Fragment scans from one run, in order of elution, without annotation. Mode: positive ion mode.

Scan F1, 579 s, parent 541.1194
Very strong: 541.1227. Medium: 283.0538 / 301.0602. Weak: 149.0454 / 168.0545 / 169.0486 / 224.1178 / 226.0634 / 282.0549 / 282.2733 / 284.0475 / 299.0596 / 300.0694 / 328.9688 / 348.9806 / 417.0407 / 418.0378 / 494.3161.

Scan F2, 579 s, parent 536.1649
Very strong: 281.0501 / 299.0622. Strong: 149.0459 / 167.0552 / 282.0513 / 300.0616 / 326.9659 / 344.9720 / 415.0359. Medium: 221.0857 / 239.0971 / 283.0462 / 301.0550 / 341.0176 / 359.0237 / 363.7930 / 416.0271 / 417.0377.

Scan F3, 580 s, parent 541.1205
Very strong: 541.1241. Medium: 149.0446 / 299.0609 / 301.0653. Weak: 151.0390 / 167.0554 / 282.2746 / 283.0477 / 284.0496 / 300.0587 / 302.0604 / 304.0522 / 304.8477 / 315.1932 / 343.0466 / 347.9732 / 348.9693 / 361.0406.

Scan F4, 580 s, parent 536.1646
Very strong: 281.0478 / 299.0622. Strong: 147.0665 / 149.0454 / 167.0542 / 207.0296 / 223.0624 / 282.0469 / 300.0588 / 326.9634 / 344.9738 / 345.9760 / 359.0301 / 363.7883 / 408.7839 / 415.0346 / 416.0447 / 453.7857.

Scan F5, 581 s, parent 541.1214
Very strong: 541.1204. Medium: 147.0663 / 149.0468 / 190.9055 / 240.0628 / 241.0990 / 281.0528 / 282.2788 / 283.0473 / 283.2776 / 284.0581 / 284.2842 / 301.0596 / 328.9714 / 371.1564 / 417.0281 / 418.0331 / 434.9896.

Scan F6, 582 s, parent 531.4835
Very strong: 531.4844. Medium: 131.0070 / 177.0043 / 202.0865 / 202.9916 / 204.0603 / 223.0825 / 278.8575 / 286.7964 / 316.7845 / 316.9148 / 334.8077 / 336.8005 / 389.8769 / 475.2967 / 511.3612.

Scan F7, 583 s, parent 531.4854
Very strong: 531.4889. Strong: 281.2058 / 406.7912 / 451.7946. Medium: 135.0926 / 180.9847 / 195.0623 / 200.8728 / 215.1097 / 217.9755 / 243.7984 / 260.0998 / 263.0841 / 334.8023 / 359.1626 / 363.7849 / 375.8018 / 524.4384.

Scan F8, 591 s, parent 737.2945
Very strong: 457.2558 / 569.3820. Strong: 134.9936. Medium: 135.9624 / 167.0501 / 198.9764 / 238.1809 / 281.1566 / 352.7930 / 403.1525 / 462.2196 / 469.1824 / 510.4668 / 569.3149 / 570.3583 / 570.3963 / 581.2789 / 735.4505.

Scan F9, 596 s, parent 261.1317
Very strong: 261.1299. Medium: 107.0638 / 132.9677 / 133.9686 / 134.0654 / 144.8648 / 163.9584 / 165.0802 / 174.8650 / 185.8727 / 192.8765 / 202.8740 / 210.8805 / 217.1045 / 219.9728 / 232.8591 / 235.9164 / 239.8699.

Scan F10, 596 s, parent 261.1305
Very strong: 261.1308. Strong: 210.8893 / 228.9001. Medium: 96.0514 / 99.9500 / 113.0610 / 135.9255 / 135.9731 / 173.0479 / 174.8530 / 174.9899 / 190.8752 / 191.1167 / 203.8617 / 208.8861 / 238.8537 / 256.8902 / 258.8805.

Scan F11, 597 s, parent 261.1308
Very strong: 261.1317. Strong: 115.9623 / 184.1003. Medium: 117.9618 / 133.9852 / 161.0753 / 177.1038 / 177.9555 / 190.8886 / 192.8709 / 192.9127 / 202.8735 / 217.1199 / 220.8818 / 228.8995 / 237.8916 / 238.8763 / 243.8996.

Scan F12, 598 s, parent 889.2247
Very strong: 221.0841 / 239.0974 / 281.0494 / 299.0617 / 355.0672 / 356.0694 / 359.0338. Strong: 149.0468 / 207.0354 / 225.0371 / 282.0491 / 285.0122 / 341.0235 / 342.0201 / 357.0714 / 360.0317 / 429.0971 / 430.0931.

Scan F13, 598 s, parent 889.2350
Very strong: 239.0977 / 299.0633 / 341.0175 / 355.0736 / 359.0321 / 429.0909. Strong: 149.0467 / 167.0531 / 207.0316 / 221.0835 / 225.0453 / 226.0412 / 281.0516 / 285.0120 / 342.0212 / 356.0765 / 360.0309 / 415.0386.

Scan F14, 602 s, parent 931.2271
Very strong: 929.2229 / 931.2274. Strong: 190.8987 / 223.0594 / 239.0954 / 249.0775 / 285.0103 / 356.0734 / 357.0632 / 358.0646 / 361.0232 / 431.0886 / 540.4132. Medium: 151.0485 / 224.0651 / 251.1325 / 261.1892 / 323.2085.

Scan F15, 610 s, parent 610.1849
Very strong: 299.0584 / 355.0672. Strong: 149.0434 / 167.0541 / 221.0834 / 239.0910 / 266.9982 / 281.0510 / 285.0076 / 300.0574 / 356.0722 / 418.9884. Medium: 225.0418 / 240.1068 / 241.0895 / 400.9814 / 402.9735 / 416.0255.

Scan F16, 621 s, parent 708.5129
Very strong: 495.2676 / 551.3318 / 607.3913. Strong: 439.2108 / 496.2729 / 552.3326 / 608.3609 / 663.4528 / 664.4481. Medium: 147.1194 / 202.9548 / 427.3043 / 443.2746 / 495.3201 / 551.6083 / 553.3073 / 608.4083 / 665.4575.

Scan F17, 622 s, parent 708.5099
Very strong: 495.2628 / 551.3251 / 607.3892 / 663.4546. Strong: 496.2593 / 552.3305 / 608.3911 / 664.4611. Medium: 129.9928 / 327.0717 / 363.1758 / 432.8882 / 439.1958 / 440.1891 / 495.3392 / 609.4025 / 650.8997 / 665.4624.

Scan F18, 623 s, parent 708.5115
Very strong: 495.2670 / 551.3248 / 607.3906. Strong: 439.2161 / 496.2749 / 552.3334 / 608.4203 / 663.4490 / 664.4623. Medium: 375.0751 / 383.1302 / 440.2057 / 496.2211 / 551.2621 / 607.4839 / 608.3777 / 664.3777 / 706.1451.

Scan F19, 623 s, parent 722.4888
Very strong: 685.4355. Strong: 551.3326. Medium: 190.9063 / 383.9631 / 495.2573 / 495.2952 / 496.2945 / 552.3506 / 607.3843 / 608.3716 / 608.4001 / 663.4632 / 664.4393 / 665.4658 / 686.4326 / 686.4753. Weak: 373.8694 / 439.1951.

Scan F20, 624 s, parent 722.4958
Very strong: 685.4425. Strong: 417.1335 / 495.2673 / 551.3254 / 607.3901 / 608.3962 / 686.4427. Medium: 347.1179 / 373.0243 / 382.9772 / 395.1245 / 429.2771 / 501.0500 / 555.0181 / 569.3791 / 663.4699 / 683.9724 / 720.1389.

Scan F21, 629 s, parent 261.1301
Very strong: 261.1323. Medium: 132.9887 / 150.0656 / 151.0648 / 154.0783 / 175.0002 / 188.0993 / 192.8781 / 229.9081 / 238.8729 / 259.1088. Weak: 228.8939.

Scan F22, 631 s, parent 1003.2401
Very strong: 1003.2390. Strong: 356.0695. Medium: 173.0710 / 217.1099 / 281.0503 / 341.0164 / 355.0622 / 357.0737 / 359.0335 / 360.0260 / 371.0998 / 373.0955 / 429.0934 / 431.0769 / 445.1096 / 446.1058 / 544.9973 / 937.1198.

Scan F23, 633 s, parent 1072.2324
Very strong: 541.1186 / 542.1175. Strong: 467.1046 / 468.1067 / 507.0895 / 543.1147 / 581.0865 / 615.1497 / 1003.2149 / 1003.2596 / 1004.2364 / 1005.2383 / 1006.2454 / 1007.2433. Medium: 508.0978 / 581.1250 / 617.1330 / 618.1410.

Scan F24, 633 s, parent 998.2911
Very strong: 355.0662 / 371.1002. Strong: 223.0638 / 281.0639 / 286.0077 / 299.0686 / 356.0733 / 359.0232 / 360.0383 / 372.1068 / 429.0834 / 504.1199. Medium: 167.0565 / 221.0817 / 267.0082 / 341.0172 / 430.0865 / 445.1161.

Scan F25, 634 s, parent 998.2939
Very strong: 355.0623. Strong: 148.0655 / 156.0530 / 223.0603 / 286.0048 / 356.0721 / 357.0833 / 360.0220 / 371.1053 / 373.0975 / 415.0291 / 430.0621 / 445.1205 / 503.0882 / 560.5209 / 585.2910 / 631.4239 / 996.1940.

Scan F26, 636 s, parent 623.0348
Very strong: 477.9911 / 623.0345. Strong: 145.9795 / 160.9853 / 204.9832 / 235.1080 / 274.9333 / 310.9460 / 331.9558 / 393.9707 / 413.9666 / 415.9797 / 416.1430 / 455.9871 / 475.9888 / 540.0117. Medium: 176.0638 / 222.9825.

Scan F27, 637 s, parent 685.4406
Very strong: 158.9637 / 269.0009 / 287.9984 / 314.9445 / 350.0015 / 456.0584 / 473.0454 / 559.5070. Strong: 140.0986 / 140.9704 / 222.9700 / 264.9937 / 289.1226 / 328.9802 / 341.0149 / 353.0153 / 560.5062 / 645.2662.

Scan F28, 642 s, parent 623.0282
Very strong: 477.9820 / 540.0015 / 623.0204. Strong: 133.9730 / 209.0823 / 228.8811 / 238.9113 / 331.9736 / 331.9979 / 352.9421 / 393.9699 / 406.9041 / 416.9522 / 475.9946 / 540.9990 / 558.0042 / 559.0330 / 580.9539.

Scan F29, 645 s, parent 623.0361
Very strong: 455.9909 / 475.9906 / 540.0099 / 623.0336. Strong: 126.9967 / 172.0852 / 185.8857 / 237.0708 / 240.9690 / 250.9671 / 265.0840 / 325.0354 / 332.9417 / 395.9696 / 413.9710 / 544.4147 / 558.0245 / 574.3636.

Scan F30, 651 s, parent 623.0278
Very strong: 540.0052 / 623.0278. Strong: 205.9653 / 208.9480 / 212.9146 / 266.9271 / 282.9776 / 290.9156 / 312.9941 / 323.9139 / 333.9462 / 393.9702 / 475.9986 / 477.9928 / 558.0021 / 620.4783. Medium: 317.2001 / 428.9828.

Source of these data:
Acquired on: maXis
Study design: Fungus garden extracts from Trachymyrmex septentrionalis ant colonies were profiled by LC-MS/MS to test an ion identity networking workflow. The design is observational across colonies, with methanol blanks and a standard mix.
Run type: blank
Method: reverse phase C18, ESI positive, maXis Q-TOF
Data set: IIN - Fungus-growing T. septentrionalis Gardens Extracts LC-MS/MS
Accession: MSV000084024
